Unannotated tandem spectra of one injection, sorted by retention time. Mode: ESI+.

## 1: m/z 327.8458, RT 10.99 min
89.0628|466; 151.8619|98; 248.8026|346;
274.3424|156; 322.8530|576; 326.2504|96;
327.8455|10000

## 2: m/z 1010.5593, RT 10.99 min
291.1562|108; 403.2588|124; 844.0476|263;
850.7042|314; 863.7903|430; 871.3545|422;
871.9697|295; 889.7272|97; 922.0272|434;
991.5529|233; 998.6957|432; 998.8394|86;
1004.0104|172; 1006.5479|91; 1006.5922|322;
1007.5657|256; 1008.3630|284; 1008.4366|654;
1008.5891|116; 1008.8186|1246; 1008.9313|157;
1010.5604|10000

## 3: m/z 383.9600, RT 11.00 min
161.7983|161; 235.1499|87; 280.1222|141;
294.1718|161; 366.2167|207; 377.9562|154;
383.9594|10000

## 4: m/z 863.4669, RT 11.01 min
774.5125|611; 801.6744|594; 815.6873|595;
820.1978|602; 846.8763|600; 855.8024|615;
855.9431|631; 856.0330|654; 856.7108|611;
857.7889|609; 859.0243|600; 859.4686|641;
859.9716|606; 860.0252|758; 861.0781|633;
861.1865|631; 861.2870|685; 861.3273|859;
861.4789|1473; 861.5583|2125; 861.7626|671;
861.8209|891; 861.9533|804; 863.4707|10000

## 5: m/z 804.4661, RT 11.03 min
695.9005|732; 738.8879|746; 741.6140|748;
752.7242|738; 754.2102|766; 761.5349|753;
790.3246|728; 791.0497|748; 791.0928|792;
795.5025|756; 796.4911|730; 798.9625|739;
800.3322|738; 800.9459|1686; 801.0989|859;
801.2377|833; 801.3608|2257; 801.4481|919;
801.5900|948; 801.7717|786; 801.9681|747;
802.2847|1047; 802.3666|1693; 802.6811|1892;
802.7829|1185; 802.8297|1154; 804.4677|10000

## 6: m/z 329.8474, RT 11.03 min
99.0765|288; 111.0726|534; 199.1257|309;
269.2646|84; 287.1443|459; 298.0883|310;
313.9181|253; 329.8500|10000

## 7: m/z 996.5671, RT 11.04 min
713.3167|149; 752.0703|267; 801.0956|181;
812.4583|79; 841.5933|228; 877.9785|274;
900.7115|146; 936.9059|276; 941.6653|279;
963.5315|89; 980.6520|272; 990.2271|270;
990.5284|139; 992.8941|180; 993.3024|125;
994.0598|275; 994.2858|298; 994.3810|311;
994.4418|388; 994.5434|232; 994.6013|589;
995.0148|262; 996.5665|10000

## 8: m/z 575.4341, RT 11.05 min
468.0821|526; 477.9968|446; 498.7838|271;
510.9876|272; 534.9661|482; 542.1853|289;
554.2388|403; 565.9813|556; 567.5047|548;
569.4992|556; 569.7912|571; 570.5870|544;
571.0883|555; 571.6130|551; 571.6778|652;
572.0508|1108; 572.2746|575; 572.6808|581;
572.7437|484; 573.1674|551; 573.2270|798;
573.4069|618; 573.5513|1209; 573.6273|200;
573.7480|484; 573.7933|618; 573.9202|673;
575.4347|10000

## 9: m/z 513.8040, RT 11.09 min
89.0626|90; 133.0830|54; 144.0747|185;
177.1118|84; 219.1205|65; 245.1355|58;
491.7664|86; 505.2976|257; 505.7879|115;
513.8034|10000

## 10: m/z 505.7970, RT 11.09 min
89.0605|329; 133.0864|469; 177.1126|155;
188.1045|137; 232.1292|198; 254.1432|157;
342.6977|112; 393.2138|104; 505.7967|10000

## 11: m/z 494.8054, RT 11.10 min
80.0561|105; 89.0607|409; 124.0817|247;
133.0867|542; 155.0955|100; 175.0965|154;
177.1114|485; 199.1266|169; 221.1415|261;
239.1463|124; 243.1497|343; 265.1693|104;
309.1982|94; 441.2726|129; 485.7960|122;
494.8053|10000

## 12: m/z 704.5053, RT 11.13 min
509.8076|391; 586.0149|414; 644.8711|399;
675.4086|394; 684.0919|403; 687.5374|393;
691.1639|400; 693.3783|410; 694.7823|441;
694.9296|401; 694.9969|537; 695.9344|537;
698.5626|391; 699.6328|445; 699.7241|467;
700.3328|399; 700.6174|397; 701.3754|390;
701.6964|410; 701.9744|447; 702.0191|503;
702.0740|531; 702.1240|436; 702.2004|500;
702.3642|453; 702.5172|462; 702.8332|466;
704.5026|10000

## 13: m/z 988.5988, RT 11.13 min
485.2974|243; 530.3137|114; 573.9833|92;
606.8539|181; 679.5027|193; 805.1319|110;
909.1403|482; 940.0393|78; 959.9803|479;
979.2250|102; 981.6855|234; 982.2300|181;
984.1534|481; 984.5717|677; 985.3920|815;
985.6825|466; 986.2996|1004; 986.4352|72;
986.5744|272; 986.6089|197; 988.5978|10000

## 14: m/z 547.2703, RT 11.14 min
83.0480|279; 290.1314|129; 375.2168|105;
409.1842|66; 504.7937|463; 507.5954|291;
517.1913|459; 519.9439|460; 520.0123|64;
524.2629|1937; 524.5558|59; 524.7687|675;
532.6018|461; 539.1429|464; 542.3251|64;
544.1267|81; 544.8846|471; 545.4079|465;
545.4797|181; 545.5383|58; 547.2721|10000

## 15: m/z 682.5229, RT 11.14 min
55.0529|299; 81.0696|245; 545.0291|251;
573.8702|244; 637.7200|392; 651.4908|410;
655.4814|402; 656.7787|398; 671.8025|397;
674.2598|398; 674.4512|344; 675.2858|513;
675.5975|453; 676.2676|396; 677.6632|220;
678.5251|392; 678.9254|392; 679.2747|403;
679.4849|400; 679.7642|444; 679.9134|532;
680.1788|247; 680.3914|440; 680.5302|562;
680.5818|620; 680.8716|475; 680.9234|991;
682.5231|10000

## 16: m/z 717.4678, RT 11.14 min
83.0494|360; 125.0584|294; 668.7108|376;
685.2137|452; 698.4620|286; 701.6139|441;
702.2265|449; 706.4084|445; 707.4968|457;
708.0837|447; 710.9239|364; 711.3962|403;
711.4848|285; 711.6153|478; 712.6973|455;
712.8785|465; 712.9521|601; 713.3639|442;
713.5967|876; 713.9003|446; 714.3416|656;
714.4727|509; 715.0663|432; 715.3723|961;
715.5132|1086; 715.6177|516; 715.9092|878;
717.4677|10000

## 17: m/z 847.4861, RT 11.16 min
121.0661|246; 457.2773|278; 633.2195|428;
648.8755|385; 730.2940|400; 740.0502|343;
775.4253|443; 779.1379|447; 786.4871|363;
794.1765|427; 824.4634|418; 833.7240|431;
834.6672|265; 835.7325|447; 841.0535|449;
841.1717|516; 842.4697|447; 843.8065|341;
844.0093|444; 844.4715|431; 844.8873|490;
845.3953|519; 845.4725|619; 845.5980|516;
847.4865|10000

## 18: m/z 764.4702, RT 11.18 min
389.4576|558; 635.5089|528; 675.1993|516;
687.4885|590; 708.3108|518; 745.4884|581;
747.2328|591; 748.0798|577; 748.4003|579;
751.0955|576; 751.2102|649; 752.6469|589;
753.0217|582; 754.3632|572; 755.6389|566;
755.8007|591; 757.6840|577; 759.9381|614;
761.3847|569; 761.8080|1117; 761.8792|818;
761.9902|635; 762.1609|643; 762.2158|580;
762.3815|583; 762.8290|599; 762.9282|724;
764.4671|10000

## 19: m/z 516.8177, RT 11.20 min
87.0458|174; 89.0606|554; 133.0856|395;
177.1137|494; 199.1242|225; 221.1398|242;
243.1533|227; 265.1659|240; 309.1939|137;
472.2933|111; 516.8184|10000

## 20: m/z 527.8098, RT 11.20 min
87.0449|96; 89.0618|261; 133.0860|164;
177.1123|113; 188.1059|113; 210.1185|146;
231.1205|107; 232.0928|81; 232.1305|80;
243.1199|80; 276.1465|103; 298.1760|132;
483.2880|189; 527.8085|10000

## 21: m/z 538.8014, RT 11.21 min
538.2985|10000; 538.4109|330; 538.8007|5107;
539.3005|1552

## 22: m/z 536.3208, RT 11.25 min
89.0585|314; 133.0851|309; 144.0725|119;
221.1370|178; 298.1636|119; 309.1939|154;
505.7827|172; 506.2975|97; 527.2990|450;
527.8082|152; 528.3057|134; 536.3198|10000

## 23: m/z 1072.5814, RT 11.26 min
782.1273|201; 868.9003|562; 868.9995|109;
926.5130|218; 926.5667|603; 977.5358|554;
977.6722|65; 1026.5515|66; 1034.9401|68;
1049.2451|108; 1057.9991|171; 1065.2860|92;
1068.1738|584; 1068.3617|206; 1068.4025|156;
1068.6925|583; 1069.9758|560; 1070.0917|225;
1070.6533|559; 1070.8190|490; 1070.9362|576;
1072.5789|10000

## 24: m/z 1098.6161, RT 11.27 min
129.8510|94; 733.4244|355; 965.2584|445;
1063.6038|437; 1080.2592|85; 1093.1235|103;
1093.8867|338; 1094.3038|164; 1094.5764|186;
1094.8972|344; 1094.9495|115; 1095.5171|361;
1096.3173|757; 1096.4564|530; 1096.5715|104;
1096.8442|439; 1097.0354|478; 1098.6162|10000

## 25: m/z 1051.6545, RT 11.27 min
326.1795|218; 477.2843|266; 535.2881|276;
585.3575|307; 786.2794|565; 786.3757|142;
865.4282|552; 945.0533|516; 1012.4318|260;
1037.2152|167; 1043.8201|550; 1047.8939|171;
1048.0641|553; 1048.6820|523; 1048.8795|589;
1048.9695|719; 1049.0681|195; 1049.2075|557;
1049.3612|179; 1049.4327|593; 1049.5891|445;
1049.8674|759; 1049.9613|1674; 1050.0898|1126;
1051.6576|10000

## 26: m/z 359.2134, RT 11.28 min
89.0605|1740; 155.0992|1820; 177.1127|10000;
199.1229|4878; 210.1107|2911; 254.1437|1380;
263.1075|3352; 264.1301|4773; 264.1531|4551;
295.7759|936; 309.1682|1067; 330.3846|3979

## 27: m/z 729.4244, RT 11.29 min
660.3732|773; 716.5481|964; 722.3253|795;
724.9206|775; 725.0816|769; 725.6055|847;
726.1844|847; 726.2746|768; 726.5797|1294;
726.7396|800; 726.7953|875; 726.9180|800;
727.0743|906; 727.2978|1155; 727.3875|1740;
727.5101|961; 727.5724|1450; 727.6204|1154;
727.7023|2556; 727.8188|2192; 729.4264|10000

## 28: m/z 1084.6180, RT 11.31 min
165.0891|251; 183.1027|109; 673.4138|237;
925.0745|202; 1052.7986|175; 1075.7743|301;
1076.4376|166; 1077.8579|300; 1079.1052|79;
1079.3186|93; 1081.0796|298; 1081.3229|103;
1081.3834|104; 1082.1818|295; 1082.3461|315;
1082.4324|165; 1082.6013|70; 1082.8063|326;
1082.9154|62; 1083.0637|294; 1084.6163|10000

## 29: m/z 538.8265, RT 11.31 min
89.0604|274; 133.0871|485; 177.1128|293;
199.1233|90; 221.1397|263; 243.1503|148;
265.1660|188; 309.1935|136; 538.8314|10000

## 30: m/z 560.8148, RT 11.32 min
555.6445|102; 560.8130|10000

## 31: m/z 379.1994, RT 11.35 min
67.0163|404; 89.0601|630; 124.0797|301;
130.0448|173; 133.0859|159; 177.1103|210;
187.0322|257; 196.0821|381; 218.1009|739;
219.0518|89; 221.1368|96; 233.0655|86;
259.0830|190; 262.1208|173; 277.1015|495;
308.1506|155; 350.6782|410; 364.8544|194;
365.0651|93; 365.1485|258; 379.1991|10000

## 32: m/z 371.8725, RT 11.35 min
64.0076|872; 73.0254|1436; 89.0594|10000;
131.0587|8364; 133.0876|1261; 152.0589|5088;
174.0712|1666; 183.0770|698; 189.0475|983;
196.0840|2487; 218.0997|853; 240.1111|1464;
262.1226|1141; 277.0903|1896; 284.1377|955;
306.1450|1997; 321.1300|872; 328.1654|2300;
365.1250|887

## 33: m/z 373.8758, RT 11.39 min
73.0639|204; 89.0586|358; 132.0397|213;
133.0820|71; 166.0918|259; 173.0816|93;
188.1006|52; 198.0982|170; 199.0892|101;
199.1293|330; 221.1393|203; 243.1515|108;
251.1252|274; 265.1349|63; 279.1450|182;
287.1528|100; 287.1759|213; 367.2095|152;
370.3696|57; 373.8753|10000

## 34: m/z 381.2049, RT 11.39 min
89.0610|230; 199.0966|289; 242.1245|316;
276.1566|253; 381.2067|10000

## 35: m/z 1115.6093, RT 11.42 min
538.3207|104; 622.4740|776; 622.5681|60;
623.3356|465; 624.4822|770; 624.6062|133;
724.5359|160; 724.8531|75; 933.3968|794;
1059.6206|789; 1059.7292|177; 1087.7299|125;
1108.2615|53; 1110.2517|69; 1110.8964|491;
1111.8063|71; 1112.5479|854; 1112.7197|105;
1112.7893|102; 1113.2111|801; 1113.3358|52;
1113.8235|320; 1115.6064|10000

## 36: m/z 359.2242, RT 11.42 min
89.0605|305; 117.0897|255; 133.0867|275;
155.0964|921; 177.1123|286; 178.1112|156;
199.1258|403; 200.0295|56; 200.1261|572;
221.1391|1832; 243.1549|1359; 243.1950|80;
265.1630|1093; 265.2068|96; 266.1699|143;
323.2123|112; 327.2012|100; 330.2043|536;
353.2188|170; 359.2216|10000

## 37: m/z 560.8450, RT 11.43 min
89.0609|367; 133.0865|312; 177.1132|225;
221.1394|334; 243.1539|162; 265.1615|101;
309.1938|121; 560.8456|10000

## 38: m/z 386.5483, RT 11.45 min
64.0066|3018; 89.0598|10000; 90.0644|730;
130.0452|1172; 131.0592|6172; 133.0874|4712;
146.0662|1013; 152.0616|2246; 166.0809|1091;
174.0716|2123; 175.9581|338; 177.1079|624;
196.0848|1948; 197.0836|511; 218.0982|1515;
233.0731|893; 240.1136|2585; 262.1270|984;
270.1210|903; 284.1412|2118; 306.1520|1123;
314.1522|394; 365.1529|1036; 372.1859|628;
372.6918|896; 381.1951|472; 381.6971|751

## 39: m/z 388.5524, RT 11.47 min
124.0828|4053; 177.1107|2498; 210.1171|7051;
276.7175|5468; 287.1790|10000; 291.1792|2055;
353.1903|1818; 371.0995|3671

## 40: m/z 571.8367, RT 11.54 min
67.0160|252; 89.0591|132; 133.0864|410;
166.0886|168; 177.1096|92; 188.1073|165;
232.1282|231; 233.2422|132; 265.1619|173;
353.2161|104; 364.1982|214; 474.7731|85;
496.7906|199; 559.6726|169; 571.8361|10000

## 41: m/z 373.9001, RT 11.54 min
80.0521|247; 89.0606|653; 124.0809|135;
177.1107|159; 179.1227|73; 199.1277|476;
200.1272|147; 221.1385|1201; 243.1528|1372;
265.1659|382; 287.6835|138; 351.2025|209;
368.2251|318; 373.8983|10000

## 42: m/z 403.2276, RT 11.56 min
89.0604|176; 177.1099|110; 212.0950|61;
243.1285|108; 243.1526|57; 265.1624|79;
309.6888|93; 391.1947|66; 396.8947|423;
398.2429|91; 403.2276|10000

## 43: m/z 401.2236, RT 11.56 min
64.0072|2917; 67.0173|609; 71.0489|2030;
73.0647|1758; 89.0596|9409; 97.0658|457;
102.0694|927; 130.0442|909; 131.0621|10000;
131.1024|713; 133.0853|2343; 138.0438|440;
146.0668|966; 149.9021|555; 152.0592|1545;
166.0845|402; 174.0738|1378; 189.0370|419;
189.0515|424; 196.0870|5220; 226.0944|461;
240.1109|473; 262.1237|762; 277.0923|1042;
321.1213|637; 348.1403|856; 394.2087|461

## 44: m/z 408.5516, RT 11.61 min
133.0868|3234; 279.1455|5879; 403.2509|10000;
406.4952|1608

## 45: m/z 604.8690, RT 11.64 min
89.0605|256; 133.0864|318; 177.1136|223;
221.1397|237; 243.1541|98; 265.1637|150;
604.8720|10000

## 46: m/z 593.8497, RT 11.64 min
89.0562|82; 131.0710|60; 177.1127|275;
199.0882|82; 221.1220|103; 231.1264|89;
232.1297|316; 265.1590|95; 276.1653|54;
331.1737|73; 584.8444|54; 593.8479|10000

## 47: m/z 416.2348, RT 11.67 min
64.0059|720; 67.0157|447; 86.0208|1069;
89.0599|10000; 90.0625|1204; 108.0322|609;
130.0498|1521; 131.0603|8208; 133.0875|3013;
134.0912|404; 146.0670|990; 152.0607|3489;
174.0732|3149; 183.0796|798; 196.0954|938;
218.1033|763; 262.1219|1198; 270.1205|651;
285.1404|444; 314.1454|482; 336.6651|464;
381.1976|518; 403.2170|547

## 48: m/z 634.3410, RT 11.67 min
60.0809|103; 89.0601|60; 328.2714|280;
551.3471|137; 557.4613|67; 560.3351|80;
570.5853|128; 586.6440|64; 604.3674|1885;
604.8666|1075; 605.2189|67; 617.5777|271;
620.6483|278; 621.8355|278; 625.9749|281;
626.0795|65; 627.3282|272; 627.4765|69;
628.8647|286; 628.9933|298; 629.2301|271;
631.6377|202; 631.9709|316; 632.0839|64;
632.5568|70; 632.7390|283; 634.3384|10000

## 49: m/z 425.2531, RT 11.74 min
89.0592|106; 177.1140|159; 188.1026|57;
210.1129|92; 221.1404|53; 232.1310|180;
254.1401|68; 265.1665|80; 287.1640|64;
301.8434|128; 418.9234|159; 425.2520|10000

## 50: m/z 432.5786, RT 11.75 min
89.0599|3940; 133.0850|4050; 144.0779|4554;
173.0735|1975; 199.1260|5434; 243.1226|4888;
287.1452|2637; 386.2407|3787; 417.2245|4586;
417.9006|2968; 425.9124|6454; 426.2561|10000;
427.2178|2163

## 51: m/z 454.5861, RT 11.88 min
133.0859|9463; 157.0832|3850; 175.0982|3504;
177.1113|2403; 198.0996|5557; 210.1179|8449;
221.1129|7450; 221.1403|10000; 232.1292|4982;
265.1346|3419; 301.1573|6616; 345.8533|7962;
375.2198|6094; 433.9391|8725; 442.2626|6396;
447.2520|8800; 447.9425|9227; 448.2442|3112;
451.1113|4842

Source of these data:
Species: Mus musculus
Instrument: 6545 Q-TOF LC/MS
Study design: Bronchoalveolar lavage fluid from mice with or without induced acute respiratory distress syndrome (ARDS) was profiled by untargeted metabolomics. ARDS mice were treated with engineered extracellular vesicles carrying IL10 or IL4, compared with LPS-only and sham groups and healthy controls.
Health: ARDS model
Treatment: LPS ARDS plus IL10 engineered EVs
Latitude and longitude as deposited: 40.00 N, 83.02 W
Extract: chloroform-methanol-water (1:3:1)
Material: bronchoalveolar lavage fluid
Project: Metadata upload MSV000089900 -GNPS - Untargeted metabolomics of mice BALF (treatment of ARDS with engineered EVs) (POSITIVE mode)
